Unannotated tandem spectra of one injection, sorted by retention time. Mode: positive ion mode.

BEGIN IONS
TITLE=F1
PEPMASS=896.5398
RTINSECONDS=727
109.103 5
146.982 72
164.994 4
184.074 5
513.225 5
623.507 24
624.507 10
627.528 4
645.401 10
645.482 87
646.322 5
646.484 41
647.500 8
649.513 19
769.472 79
770.353 4
770.478 32
771.444 6
771.494 10
773.489 12
782.570 8
828.382 5
828.547 100
829.401 6
829.559 37
830.553 17
832.576 29
833.523 6
END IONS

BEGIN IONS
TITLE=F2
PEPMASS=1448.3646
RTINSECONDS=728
355.066 23
371.090 14
447.114 12
503.108 12
645.467 13
723.489 10
769.469 11
774.517 9
780.583 13
782.572 78
783.562 47
784.576 15
802.452 10
802.528 23
808.586 17
810.605 13
828.540 41
829.438 18
829.544 30
830.551 23
832.591 31
833.585 17
834.600 9
850.551 19
877.588 11
896.520 15
900.577 13
1448.373 100
END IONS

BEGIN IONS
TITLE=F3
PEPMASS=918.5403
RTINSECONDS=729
146.980 60
164.989 5
467.254 3
577.522 16
578.518 5
599.496 30
600.437 4
600.463 6
600.501 11
646.464 3
723.351 4
723.492 46
724.480 16
725.507 6
780.540 4
782.348 5
782.569 100
783.449 5
783.512 15
783.573 42
784.461 4
784.486 5
784.556 12
785.563 3
790.534 3
829.523 3
914.743 3
915.763 5
END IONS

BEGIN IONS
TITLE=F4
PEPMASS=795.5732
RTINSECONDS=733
146.980 33
184.073 100
185.074 9
226.955 3
577.518 5
578.528 3
599.427 4
599.498 12
600.495 6
603.540 4
619.466 6
625.512 6
626.519 3
645.474 4
723.491 24
724.490 8
725.516 4
735.491 3
743.449 4
749.505 7
750.521 4
760.582 5
769.476 4
770.474 3
782.565 45
783.565 22
784.576 6
795.572 4
END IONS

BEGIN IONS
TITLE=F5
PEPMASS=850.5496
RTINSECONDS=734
146.981 69
147.984 3
164.992 5
226.952 4
467.250 3
577.517 19
578.483 3
578.521 7
597.484 2
599.357 2
599.495 43
600.500 18
601.506 3
645.470 4
670.616 3
671.501 2
723.488 48
724.495 22
725.494 6
769.478 3
780.555 3
782.564 100
783.567 40
784.572 16
794.611 2
808.576 3
828.558 3
END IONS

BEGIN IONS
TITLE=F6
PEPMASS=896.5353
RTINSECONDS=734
146.981 37
164.991 3
226.951 9
420.876 2
430.911 3
513.233 3
623.497 12
624.501 8
625.508 2
645.482 71
646.484 35
647.488 11
649.510 10
650.507 3
769.326 4
769.477 62
770.479 33
771.485 8
773.507 9
782.562 6
783.557 3
828.341 3
828.549 100
829.553 51
830.557 16
831.559 2
832.580 17
833.573 3
END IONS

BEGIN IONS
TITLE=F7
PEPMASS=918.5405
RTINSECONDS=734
146.947 4
146.980 50
158.963 7
200.947 5
226.952 15
378.912 5
430.908 4
540.892 3
577.518 15
578.509 6
599.497 35
600.501 17
601.496 3
645.477 4
646.484 3
723.490 49
724.491 12
725.498 5
769.477 3
780.552 4
782.392 6
782.562 100
783.426 5
783.566 51
784.573 14
808.567 6
828.492 4
828.543 7
END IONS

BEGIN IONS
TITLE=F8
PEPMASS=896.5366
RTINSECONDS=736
146.981 48
158.963 5
200.953 4
226.950 19
336.923 6
362.922 6
404.912 4
430.911 4
513.239 4
623.502 14
624.506 8
645.351 5
645.482 89
646.396 4
646.482 34
647.495 9
649.516 7
769.478 74
770.480 32
771.484 9
773.516 9
782.565 5
808.584 4
828.552 100
829.427 4
829.554 48
830.564 12
832.580 14
END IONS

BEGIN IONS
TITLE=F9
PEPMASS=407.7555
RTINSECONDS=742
124.998 14
151.027 16
163.015 53
174.992 30
181.032 25
184.073 74
185.004 13
185.074 13
188.999 22
191.003 19
240.107 19
241.067 15
255.055 13
256.004 22
257.089 13
327.152 20
333.156 16
335.164 38
336.177 15
337.184 51
338.181 23
341.181 33
351.167 23
353.175 49
354.193 13
355.192 100
356.190 21
378.210 13
END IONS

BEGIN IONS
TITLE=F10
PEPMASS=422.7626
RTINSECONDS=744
98.986 3
125.001 15
141.016 3
163.015 18
176.992 3
181.024 9
184.074 15
189.006 4
331.212 8
333.157 5
335.165 17
336.175 6
337.138 4
337.175 5
339.171 5
339.216 15
340.226 4
341.180 5
343.195 12
353.180 5
355.191 10
357.240 5
361.206 10
367.194 100
368.196 23
369.199 5
385.205 6
419.250 13
END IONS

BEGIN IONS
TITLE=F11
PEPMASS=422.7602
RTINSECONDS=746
125.001 8
163.016 27
181.029 9
184.070 11
256.005 4
331.137 5
331.185 4
331.215 7
333.152 9
335.163 17
336.172 5
337.173 6
339.218 16
340.220 5
341.180 7
343.192 23
344.203 5
351.158 6
353.157 6
355.192 11
357.215 6
357.238 7
361.201 10
367.192 100
368.197 21
371.193 4
385.213 10
419.251 9
END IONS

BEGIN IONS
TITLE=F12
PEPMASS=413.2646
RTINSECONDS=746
124.997 15
143.006 8
163.020 21
165.007 12
181.023 8
184.067 19
189.014 34
190.023 9
198.959 7
216.974 15
283.272 7
301.142 75
319.196 12
321.197 7
337.112 8
337.205 94
338.207 25
339.215 60
340.223 12
342.220 8
343.181 7
353.173 9
355.219 26
357.231 17
359.250 12
360.205 7
365.243 7
413.260 100
END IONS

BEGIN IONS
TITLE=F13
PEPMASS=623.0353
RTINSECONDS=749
204.973 5
269.933 3
287.945 4
289.943 7
290.929 6
291.937 5
292.918 4
311.948 6
329.954 3
331.956 12
333.950 6
351.958 9
371.967 4
373.958 7
393.969 23
395.969 4
413.977 14
415.974 17
416.960 3
455.988 18
457.979 5
475.992 26
477.989 34
478.953 3
540.006 100
541.009 9
558.018 31
623.033 93
END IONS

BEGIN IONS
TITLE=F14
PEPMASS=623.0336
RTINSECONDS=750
125.993 4
248.978 5
274.926 4
289.937 6
291.945 4
329.958 4
331.960 9
333.950 6
351.959 9
352.952 5
353.960 4
373.966 5
393.915 4
393.973 18
395.966 6
413.978 18
415.971 13
455.987 20
457.981 7
475.995 18
477.910 5
477.988 38
479.003 5
540.006 93
541.014 15
558.013 27
559.019 5
623.034 100
END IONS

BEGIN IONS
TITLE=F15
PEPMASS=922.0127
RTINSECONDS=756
301.140 7
413.262 5
481.151 5
622.037 7
783.566 5
821.835 6
922.024 100
END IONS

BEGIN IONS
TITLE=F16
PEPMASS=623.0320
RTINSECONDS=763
125.992 4
287.946 6
289.944 9
292.921 4
309.952 4
329.951 4
331.951 12
333.948 5
351.957 12
353.959 7
373.966 4
391.977 4
393.971 22
395.963 5
413.980 18
415.971 18
455.986 22
457.981 7
475.994 25
476.998 4
477.990 40
478.992 5
539.872 4
540.006 100
541.012 14
558.016 36
559.022 4
623.032 88
END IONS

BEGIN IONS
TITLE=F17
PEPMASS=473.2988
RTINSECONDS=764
163.019 5
171.010 7
189.019 22
205.109 5
215.019 6
232.959 4
240.997 13
301.142 25
302.143 15
303.165 5
319.152 5
342.859 4
353.119 7
413.208 7
413.261 100
414.261 28
415.269 8
END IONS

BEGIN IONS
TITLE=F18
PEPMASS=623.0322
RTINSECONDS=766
247.933 3
267.939 3
269.934 5
287.948 6
289.944 9
329.955 4
331.953 15
333.945 5
351.958 9
352.948 5
353.956 6
373.960 5
393.971 26
411.976 4
413.975 14
415.969 18
455.988 26
457.980 8
475.991 20
477.990 45
478.986 5
494.007 4
540.005 100
541.007 15
558.014 36
559.016 3
623.034 97
END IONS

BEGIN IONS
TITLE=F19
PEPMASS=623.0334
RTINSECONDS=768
247.928 4
269.939 4
274.932 5
287.948 4
288.933 4
289.943 6
290.926 5
311.943 4
329.957 5
331.954 19
333.951 5
351.957 9
352.938 4
353.955 4
393.972 26
395.973 5
413.976 18
415.973 15
455.987 21
457.983 7
475.993 23
477.989 37
478.988 6
540.007 100
541.009 15
558.017 35
559.016 5
623.033 90
END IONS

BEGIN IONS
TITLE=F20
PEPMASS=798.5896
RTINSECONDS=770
149.023 48
150.025 2
167.033 26
171.008 3
189.004 3
189.016 3
279.155 5
301.138 17
391.279 2
413.263 100
414.260 4
END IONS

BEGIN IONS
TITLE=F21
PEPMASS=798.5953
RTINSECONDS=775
149.021 48
150.028 7
166.994 3
167.033 11
261.143 2
279.147 4
301.143 21
413.134 3
413.263 100
414.264 4
731.887 2
END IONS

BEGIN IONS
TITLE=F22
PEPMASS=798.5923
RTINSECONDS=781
148.983 3
149.023 78
150.025 10
151.033 4
167.036 38
168.039 3
171.008 3
261.154 3
264.153 2
279.157 6
301.142 17
391.283 6
392.263 2
413.125 2
413.154 2
413.266 100
414.272 5
622.034 4
647.080 2
END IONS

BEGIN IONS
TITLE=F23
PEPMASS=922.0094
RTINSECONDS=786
413.271 13
414.237 4
533.998 3
549.088 3
643.740 3
677.851 4
922.017 100
END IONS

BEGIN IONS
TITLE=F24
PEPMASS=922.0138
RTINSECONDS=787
135.006 3
331.982 5
333.066 2
413.248 4
423.076 2
677.966 3
922.015 100
END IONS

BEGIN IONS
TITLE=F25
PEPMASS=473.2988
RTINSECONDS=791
189.016 31
223.112 6
240.995 9
301.122 21
301.146 21
302.137 8
353.126 8
371.129 5
413.179 13
413.262 100
414.157 7
414.268 25
END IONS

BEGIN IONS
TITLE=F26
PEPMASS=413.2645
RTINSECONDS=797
170.999 7
187.225 6
189.016 53
194.974 5
200.977 7
207.010 5
229.006 6
237.022 5
301.133 76
302.119 8
302.147 11
337.207 12
339.223 11
413.259 100
END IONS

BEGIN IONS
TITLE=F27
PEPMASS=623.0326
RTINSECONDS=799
269.938 5
287.948 6
289.941 6
290.925 5
291.937 6
309.951 4
329.958 5
331.955 14
333.943 4
349.964 5
351.957 7
353.954 7
354.945 4
373.964 6
391.975 4
393.969 21
395.969 6
413.975 16
415.972 15
455.986 24
457.982 9
475.993 25
477.987 38
478.995 5
540.005 100
541.008 13
558.017 32
623.031 93
END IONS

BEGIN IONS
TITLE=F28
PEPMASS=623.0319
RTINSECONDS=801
125.993 5
204.973 4
269.939 5
289.942 7
290.925 5
291.934 4
309.953 4
329.958 5
331.955 13
333.951 5
351.960 10
352.944 4
353.957 8
373.960 4
393.970 26
395.965 6
413.979 17
414.968 4
415.970 15
455.987 20
457.983 8
475.995 24
477.988 44
478.996 5
540.006 100
541.010 14
558.019 30
623.033 95
END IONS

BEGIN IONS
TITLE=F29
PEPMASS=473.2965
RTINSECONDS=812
171.003 15
189.016 25
215.014 7
242.010 6
301.137 33
302.138 15
321.327 6
327.153 6
334.162 5
337.208 6
353.104 8
354.127 5
413.263 100
414.269 27
415.268 7
END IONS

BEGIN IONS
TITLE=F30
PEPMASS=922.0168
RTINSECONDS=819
320.717 3
413.255 7
677.980 5
678.959 4
787.015 3
789.987 5
922.011 100
END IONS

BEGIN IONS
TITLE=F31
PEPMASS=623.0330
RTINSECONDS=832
269.940 4
287.948 5
289.943 9
290.926 5
291.939 5
309.950 3
311.946 6
331.954 14
333.940 3
351.959 11
352.943 5
353.954 5
391.969 4
393.969 22
395.963 4
413.974 17
415.971 17
416.964 4
455.987 22
457.981 6
475.994 25
477.990 43
478.969 5
540.006 100
541.010 12
558.017 33
559.018 5
623.031 89
END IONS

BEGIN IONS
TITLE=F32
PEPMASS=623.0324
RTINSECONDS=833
245.937 4
269.936 5
287.948 5
289.944 7
290.929 5
291.938 6
311.946 5
329.954 4
331.952 13
333.949 6
351.958 9
353.955 5
373.963 4
393.971 22
395.964 5
413.973 18
415.970 17
455.987 21
457.984 8
475.992 24
477.988 38
478.988 5
539.877 5
540.007 100
541.012 13
558.019 37
559.022 4
623.031 93
END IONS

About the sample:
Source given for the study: animalia
Instrument: maXis
Preparation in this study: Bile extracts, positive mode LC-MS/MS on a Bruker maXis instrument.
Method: positive mode LC-MS/MS, maXis
Material: bile
Project: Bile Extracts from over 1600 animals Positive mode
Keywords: Bile Acids, Animals, Bile Salts
Repository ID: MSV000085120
